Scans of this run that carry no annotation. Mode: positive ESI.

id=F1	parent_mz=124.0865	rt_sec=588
# Peak m/z	height
124.1671	4.05
124.0855	100.00
124.0623	8.11
124.0403	18.97
123.9479	5.16
123.0869	29.64

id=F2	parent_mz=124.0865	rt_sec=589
# Peak m/z	height
124.0872	100.00
124.0376	31.35
123.0866	21.15

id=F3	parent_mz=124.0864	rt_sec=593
# Peak m/z	height
124.0863	100.00
123.0915	21.02
123.0542	5.41

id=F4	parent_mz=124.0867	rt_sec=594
# Peak m/z	height
124.0865	100.00
107.0556	2.44

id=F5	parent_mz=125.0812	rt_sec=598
# Peak m/z	height
125.0802	100.00
84.0454	5.82
83.0604	10.99

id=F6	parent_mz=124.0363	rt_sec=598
# Peak m/z	height
124.0328	100.00
84.0544	30.45
82.0653	19.57
